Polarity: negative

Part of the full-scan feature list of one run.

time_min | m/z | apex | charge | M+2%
3.57 | 455.097 | 2.9e1 | - | -
3.59 | 463.045 | 1.6e1 | - | -
3.59 | 1216.409 | 5.1e0 | - | -
3.59 | 134.865 | 1.2e1 | - | -
3.59 | 125.872 | 8.1e0 | - | -
3.60 | 611.139 | 1.6e1 | - | -
3.61 | 102.948 | 2.1e1 | - | -
3.62 | 146.932 | 9.1e0 | - | -
3.62 | 152.892 | 5.5e0 | - | -
3.64 | 174.837 | 4.7e0 | - | -
3.64 | 145.926 | 4.2e0 | - | -
3.64 | 100.932 | 9.1e0 | - | -
3.64 | 117.929 | 7.0e0 | - | -
3.65 | 753.245 | 8.1e0 | - | -
3.66 | 115.918 | 9.6e0 | - | -
3.68 | 502.048 | 1.7e1 | - | -
3.68 | 127.869 | 3.2e0 | - | -
3.70 | 581.171 | 2.0e1 | - | -
3.70 | 455.106 | 4.8e1 | - | -
3.71 | 785.129 | 1.1e1 | - | -
3.71 | 174.829 | 6.8e0 | - | -
3.71 | 112.984 | 6.1e0 | - | -
3.71 | 134.985 | 5.1e0 | - | -
3.72 | 137.007 | 5.2e1 | - | -
3.73 | 492.096 | 3.3e1 | - | -
3.73 | 224.070 | 6.1e0 | - | -
3.73 | 441.004 | 5.1e0 | - | -
3.74 | 830.111 | 1.5e1 | - | -
3.75 | 792.113 | 5.2e1 | - | -
3.75 | 840.128 | 3.6e1 | - | -
3.75 | 593.148 | 3.2e1 | - | -
3.75 | 1136.336 | 8.1e0 | - | -
3.75 | 125.878 | 4.9e0 | - | -
3.75 | 443.998 | 5.2e1 | - | -
3.75 | 115.922 | 9.1e0 | - | -
3.75 | 101.025 | 6.5e0 | - | -
3.76 | 771.223 | 9.8e0 | - | -
3.76 | 113.025 | 5.2e0 | - | -
3.76 | 160.840 | 4.1e0 | - | -
3.77 | 942.288 | 3.0e0 | - | -
3.78 | 514.167 | 1.2e1 | - | -
3.79 | 170.833 | 1.2e1 | - | -
3.81 | 492.099 | 2.5e1 | - | -
3.81 | 448.058 | 2.0e1 | - | -
3.81 | 183.013 | 1.6e1 | - | -
3.82 | 396.172 | 4.3e1 | - | -
3.83 | 473.085 | 5.7e1 | - | -
3.83 | 207.054 | 3.6e1 | - | -
3.83 | 277.078 | 3.5e1 | - | -
3.83 | 812.306 | 2.5e1 | - | -
3.83 | 499.089 | 1.7e1 | - | -
3.83 | 115.918 | 1.1e1 | - | -
3.83 | 134.865 | 1.1e1 | - | -
3.84 | 116.927 | 5.7e1 | - | -
3.84 | 879.153 | 5.4e1 | - | -
3.84 | 388.116 | 4.6e1 | - | -
3.84 | 1597.391 | 4.2e1 | - | -
3.84 | 266.079 | 3.7e1 | - | -
3.84 | 1208.268 | 3.6e1 | - | -
3.84 | 539.029 | 3.6e1 | - | -
3.84 | 629.956 | 2.9e1 | - | -
3.84 | 883.142 | 2.8e1 | - | -
3.84 | 858.120 | 1.6e1 | - | -
3.84 | 117.930 | 9.7e0 | - | -
3.84 | 178.062 | 8.4e0 | - | -
3.85 | 485.041 | 4.7e1 | - | -
3.85 | 522.979 | 3.7e1 | - | -
3.85 | 486.037 | 2.9e1 | - | -
3.85 | 541.026 | 2.5e1 | - | -
3.85 | 784.140 | 1.7e1 | - | -
3.85 | 289.063 | 1.3e1 | - | -
3.86 | 646.958 | 3.2e1 | - | -
3.86 | 529.037 | 3.2e1 | - | -
3.86 | 420.102 | 9.9e0 | - | -
3.87 | 132.868 | 1.0e1 | - | -
3.89 | 134.985 | 1.1e1 | - | -
3.89 | 134.866 | 9.1e0 | - | -
3.90 | 550.077 | 2.7e1 | - | -
3.90 | 102.950 | 1.2e1 | - | -
3.92 | 876.159 | 3.5e1 | - | -
3.92 | 756.202 | 2.7e1 | - | -
3.92 | 484.061 | 2.6e1 | - | -
3.92 | 450.029 | 1.6e1 | - | -
3.93 | 152.893 | 2.3e1 | - | -
3.93 | 527.057 | 1.5e1 | - | -
3.93 | 880.179 | 1.2e1 | - | -
3.93 | 103.918 | 1.0e1 | - | -
3.93 | 864.162 | 6.1e0 | - | -
3.94 | 483.056 | 4.7e1 | - | -
3.94 | 501.118 | 2.9e1 | - | -
3.94 | 769.202 | 1.6e1 | - | -
3.95 | 650.091 | 4.5e1 | - | -
3.97 | 137.008 | 5.2e1 | - | -
3.97 | 480.052 | 3.8e1 | - | -
3.97 | 552.162 | 2.6e1 | - | -
3.97 | 208.038 | 1.2e1 | - | -
3.97 | 183.017 | 2.2e1 | - | -
3.97 | 916.100 | 1.6e1 | - | -
3.97 | 132.866 | 8.1e0 | - | -
3.98 | 440.042 | 2.2e1 | - | -
